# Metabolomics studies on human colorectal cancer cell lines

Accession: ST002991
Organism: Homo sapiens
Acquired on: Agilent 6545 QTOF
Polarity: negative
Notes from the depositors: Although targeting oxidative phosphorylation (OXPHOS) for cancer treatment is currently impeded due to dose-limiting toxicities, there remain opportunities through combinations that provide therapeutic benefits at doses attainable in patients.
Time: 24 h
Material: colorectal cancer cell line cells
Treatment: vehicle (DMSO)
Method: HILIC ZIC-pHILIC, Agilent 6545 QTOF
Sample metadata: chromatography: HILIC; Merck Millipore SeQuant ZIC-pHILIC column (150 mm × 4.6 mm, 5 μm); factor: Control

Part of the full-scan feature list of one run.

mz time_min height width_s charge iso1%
434.099 8.19 4.3e3 185 - -
122.982 8.19 2.1e3 55 - -
250.979 8.21 2.6e3 19 - -
258.940 8.23 2.8e3 23 - -
320.895 8.23 2.3e3 68 - -
295.003 8.26 2.4e3 38 - -
223.170 8.26 2.2e3 9 - -
154.037 8.26 2.1e3 7 - -
172.098 8.27 2.6e3 29 - -
416.111 8.30 4.0e3 7 - -
373.083 8.32 3.3e3 120 - -
159.030 8.32 2.1e3 5 - -
391.093 8.36 2.8e3 90 - -
344.061 8.36 2.6e3 5 - -
198.971 8.36 2.5e3 87 - -
331.000 8.37 2.2e3 14 - -
189.036 8.40 2.8e3 20 - -
115.934 8.41 2.2e3 49 - -
255.252 8.43 2.4e3 78 - -
247.461 8.44 3.7e3 9 - -
353.100 8.44 2.1e3 32 - -
96.978 8.45 2.3e3 111 - -
138.941 8.45 2.2e3 25 - -
985.001 8.46 5.0e3 716 - -
418.100 8.48 3.8e3 6 - -
444.996 8.54 3.4e3 22 - -
325.205 8.55 4.7e3 204 - -
400.076 8.55 2.6e3 7 - -
693.971 8.57 2.6e3 254 - -
112.028 8.57 2.6e3 38 - -
239.158 8.60 4.1e3 19 - -
419.079 8.60 2.0e3 24 - -
331.000 8.61 2.3e3 5 - -
250.979 8.61 2.2e3 6 - -
188.061 8.64 3.3e3 14 - -
380.904 8.66 2.2e3 59 - -
267.160 8.69 2.7e3 80 - -
154.037 8.69 2.5e3 68 - -
544.991 8.70 2.8e3 6 - -
394.997 8.71 4.2e3 26 - -
166.070 8.71 2.3e3 81 - -
339.221 8.72 3.0e3 53 - -
352.098 8.75 8.8e3 12 - -
253.017 8.75 2.2e3 32 - -
326.031 8.78 2.9e3 137 - -
471.966 8.79 3.2e3 58 - -
394.999 8.80 3.5e3 3 - -
560.900 8.81 7.0e3 10 - -
418.099 8.83 3.8e3 4 - -
169.098 8.85 2.1e3 64 - -
239.158 8.86 3.1e3 19 - -
189.032 8.87 2.6e3 18 - -
594.990 8.87 2.1e3 10 - -
344.041 8.88 4.2e3 99 - -
293.197 8.90 2.3e3 38 - -
389.077 8.90 2.1e3 30 - -
380.999 8.90 2.0e3 34 - -
120.053 8.93 4.5e3 3 - -
599.155 8.93 2.3e3 173 - -
400.077 8.95 2.3e3 11 - -
297.153 8.96 5.0e3 208 - -
132.012 8.97 3.0e3 22 - -
120.053 9.02 4.6e3 22 - -
247.452 9.02 3.8e3 8 - -
444.997 9.03 3.7e3 9 - -
418.099 9.06 3.8e3 15 - -
594.989 9.06 2.2e3 5 - -
297.173 9.06 2.2e3 63 - -
134.062 9.07 5.4e3 23 - -
172.974 9.10 2.4e3 18 - -
199.007 9.11 2.2e3 41 - -
436.087 9.12 6.0e3 209 - -
250.977 9.12 2.9e3 43 - -
544.991 9.13 2.6e3 12 - -
311.188 9.15 5.2e3 209 1 25
394.998 9.15 4.1e3 46 - -
138.019 9.15 2.4e3 43 - -
247.453 9.17 3.7e3 8 - -
352.098 9.19 9.0e3 9 1 30
283.282 9.19 2.4e3 14 - -
110.976 9.21 4.8e3 21 - -
258.941 9.21 2.9e3 58 - -
281.003 9.23 3.6e3 120 - -
530.305 9.24 2.7e3 5 - -
581.959 9.24 2.3e3 197 - -
329.115 9.24 2.2e3 68 - -
544.294 9.25 5.1e3 37 - -
456.235 9.25 4.3e3 39 1 34
295.003 9.25 2.3e3 16 - -
392.092 9.26 5.0e3 45 - -
389.077 9.26 2.3e3 29 - -
342.025 9.28 3.1e3 220 - -
247.460 9.29 3.4e3 5 - -
171.013 9.29 2.4e3 95 - -
422.036 9.29 2.4e3 37 - -
444.996 9.30 3.7e3 28 - -
418.101 9.31 3.2e3 5 - -
339.221 9.31 2.6e3 5 - -
99.045 9.31 2.2e3 83 - -
516.263 9.31 2.1e3 32 - -
